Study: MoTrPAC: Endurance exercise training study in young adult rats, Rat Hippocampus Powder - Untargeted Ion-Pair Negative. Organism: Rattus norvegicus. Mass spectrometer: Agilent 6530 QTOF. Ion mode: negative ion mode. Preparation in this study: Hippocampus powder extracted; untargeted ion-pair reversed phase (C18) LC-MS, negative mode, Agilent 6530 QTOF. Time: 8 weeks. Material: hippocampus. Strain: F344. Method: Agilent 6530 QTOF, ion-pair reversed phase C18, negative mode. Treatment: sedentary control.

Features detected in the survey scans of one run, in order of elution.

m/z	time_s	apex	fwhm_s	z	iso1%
735.032	773	1.3e3	10	-	-
551.031	773	1.2e3	38	-	-
425.337	773	1.1e3	8	-	-
757.036	773	1.1e3	7	-	-
595.996	773	1.0e3	23	-	-
554.006	773	9.4e2	7	-	-
595.026	774	1.2e3	26	-	-
777.031	775	1.0e3	7	-	-
719.042	775	9.9e2	6	-	-
671.035	777	1.2e3	21	-	-
747.038	777	1.1e3	12	1	53
555.019	777	9.1e2	7	3	132
115.921	778	1.3e3	29	-	-
593.035	778	1.2e3	8	-	-
733.051	778	1.2e3	10	-	-
511.019	778	1.2e3	38	-	-
627.027	778	1.2e3	27	-	-
717.045	778	1.1e3	9	-	-
703.031	778	1.0e3	6	-	-
605.041	778	1.0e3	11	-	-
669.037	779	1.0e3	7	-	-
558.328	780	1.8e3	7	1	48
707.027	780	1.4e3	5	-	-
603.034	780	1.3e3	19	-	-
551.037	780	1.1e3	22	-	-
673.035	780	1.1e3	5	-	-
749.056	780	1.1e3	6	-	-
689.041	780	1.0e3	12	-	-
811.041	781	1.2e3	9	-	-
817.032	781	1.0e3	9	-	-
678.016	781	1.0e3	8	-	-
859.051	781	1.0e3	8	-	-
132.923	782	1.5e3	10	-	-
635.040	782	1.3e3	26	-	-
984.998	782	9.7e2	17	-	-
615.030	782	9.1e2	7	-	-
675.028	783	1.6e3	14	-	-
641.032	783	1.5e3	10	-	-
927.047	783	1.0e3	8	-	-
611.036	783	9.1e2	9	-	-
767.046	784	1.3e3	18	-	-
753.044	784	1.3e3	19	-	-
643.031	785	1.2e3	12	-	-
661.035	785	1.1e3	20	-	-
781.048	785	1.1e3	11	-	-
613.026	785	1.1e3	6	-	-
683.048	785	9.7e2	9	-	-
542.333	785	9.7e2	6	-	-
821.041	786	1.4e3	4	-	-
717.035	786	1.1e3	7	-	-
569.030	786	1.1e3	15	-	-
251.097	786	1.0e3	5	-	-
591.041	786	9.6e2	22	-	-
607.029	786	9.2e2	10	-	-
689.027	787	1.4e3	17	-	-
811.047	787	1.2e3	15	-	-
771.037	787	1.1e3	9	-	-
143.991	787	9.7e2	10	-	-
647.040	788	1.7e3	13	-	-
765.051	788	1.5e3	7	-	-
803.040	788	1.2e3	17	-	-
915.060	788	1.0e3	6	-	-
897.040	788	9.4e2	9	-	-
867.046	788	9.1e2	15	-	-
787.041	789	1.5e3	15	-	-
753.031	789	1.3e3	7	1	65
463.130	789	1.0e3	6	-	-
595.023	789	9.1e2	4	-	-
378.153	790	3.0e3	7	-	-
356.172	790	3.0e3	7	-	-
293.176	790	2.0e3	8	-	-
375.180	790	1.9e3	10	-	-
835.032	790	1.6e3	10	-	-
673.041	790	1.5e3	9	1	41
831.040	790	1.4e3	18	-	-
785.037	790	1.3e3	6	-	-
593.035	790	1.3e3	7	-	-
643.042	790	1.3e3	5	-	-
829.049	790	1.2e3	16	-	-
457.182	790	1.1e3	6	-	-
854.045	790	1.0e3	14	-	-
551.031	791	1.6e3	22	-	-
112.987	791	1.5e3	6	-	-
637.034	791	1.4e3	12	-	-
693.053	791	1.4e3	15	-	-
697.045	791	1.4e3	15	-	-
843.038	791	1.3e3	20	-	-
895.052	791	1.2e3	9	-	-
851.035	791	1.1e3	23	-	-
628.039	791	9.7e2	7	-	-
947.053	791	9.2e2	10	-	-
519.021	791	9.1e2	5	-	-
575.027	792	1.2e3	7	-	-
761.032	792	1.2e3	12	-	-
805.048	792	1.0e3	20	-	-
750.057	792	1.0e3	13	-	-
945.062	792	1.0e3	8	-	-
678.007	792	9.5e2	8	-	-
819.047	793	1.7e3	18	-	-
865.036	793	1.4e3	5	-	-
617.029	793	1.4e3	20	-	-
695.033	793	1.4e3	12	-	-
771.050	793	1.2e3	24	-	-
561.028	793	1.2e3	14	-	-
963.046	794	9.3e2	15	-	-
875.049	795	1.5e3	13	-	-
671.043	795	1.5e3	26	-	-
839.054	795	1.4e3	9	-	-
725.030	795	1.2e3	15	-	-
623.037	795	1.2e3	24	-	-
813.047	795	1.1e3	7	-	-
549.027	795	1.0e3	15	-	-
559.025	795	1.0e3	18	-	-
608.030	795	9.6e2	5	-	-
826.786	796	2.9e3	38	-	-
677.034	796	1.8e3	40	-	-
719.045	796	1.5e3	9	-	-
953.043	796	1.3e3	11	-	-
635.029	796	1.3e3	9	-	-
847.034	796	1.2e3	11	-	-
911.052	796	1.2e3	5	-	-
750.044	796	1.1e3	16	-	-
748.040	796	1.0e3	8	-	-
664.036	796	1.0e3	11	-	-
959.047	796	9.4e2	9	-	-
967.042	796	9.1e2	5	-	-
687.041	797	1.5e3	30	-	-
619.023	797	1.5e3	10	-	-
609.031	797	1.4e3	35	-	-
607.035	797	1.2e3	22	-	-
919.044	797	1.1e3	10	-	-
554.007	797	1.0e3	38	-	-
828.033	797	9.6e2	8	-	-
955.037	797	9.1e2	12	-	-
725.044	798	1.7e3	16	-	-
825.041	798	1.7e3	12	-	-
727.034	798	1.7e3	26	-	-
595.030	798	1.6e3	8	-	-
685.041	798	1.5e3	20	-	-
891.040	798	1.3e3	24	-	-
579.021	798	1.3e3	9	-	-
865.047	798	1.3e3	6	1	53
625.037	798	1.2e3	18	-	-
565.035	798	1.1e3	7	-	-
801.045	799	2.0e3	20	-	-
899.053	799	1.3e3	12	-	-
763.029	799	1.3e3	9	-	-
853.034	799	1.2e3	9	-	-
925.047	799	1.1e3	8	-	-
710.051	799	1.1e3	11	-	-
907.048	799	1.1e3	9	-	-
744.049	799	1.1e3	10	-	-
799.054	800	1.5e3	16	-	-
903.041	800	1.5e3	18	-	-
820.053	800	1.3e3	7	-	-
848.050	800	1.2e3	8	-	-
644.037	800	1.1e3	27	-	-
840.038	800	1.1e3	9	-	-
589.031	800	1.1e3	6	-	-
666.036	800	1.0e3	10	-	-
633.035	801	2.2e3	37	-	-
651.030	801	1.8e3	18	-	-
747.045	801	1.6e3	7	-	-
615.035	801	1.5e3	18	-	-
537.019	802	1.2e3	22	-	-
901.046	802	1.2e3	21	-	-
571.041	802	1.0e3	9	-	-
792.041	802	9.5e2	9	-	-
841.056	803	1.9e3	10	-	-
727.044	803	1.9e3	10	-	-
771.043	803	1.8e3	11	-	-
645.034	803	1.6e3	17	1	61
695.044	803	1.5e3	9	-	-
551.021	803	1.3e3	11	-	-
698.045	803	9.7e2	12	-	-
735.043	804	2.0e3	22	-	-
745.044	804	1.8e3	7	-	-
653.041	804	1.6e3	17	1	65
753.049	804	1.5e3	16	-	-
865.058	804	1.4e3	4	-	-
676.043	804	1.2e3	6	-	-
732.037	804	1.2e3	13	-	-
929.063	804	1.1e3	9	-	-
816.056	804	1.1e3	13	-	-
838.048	804	1.0e3	6	-	-
993.054	804	9.6e2	12	-	-
742.052	804	9.5e2	6	-	-
679.033	805	2.2e3	16	-	-
717.043	805	2.1e3	21	-	-
827.044	805	1.8e3	25	-	-
895.050	805	1.5e3	15	-	-
643.044	805	1.4e3	10	-	-
947.041	805	1.2e3	12	-	-
511.013	805	1.0e3	5	-	-
874.044	805	9.7e2	15	-	-
577.039	805	9.5e2	8	-	-
904.054	805	9.0e2	15	-	-
867.051	806	1.9e3	20	-	-
669.031	806	1.6e3	26	-	-
639.034	806	1.4e3	17	-	-
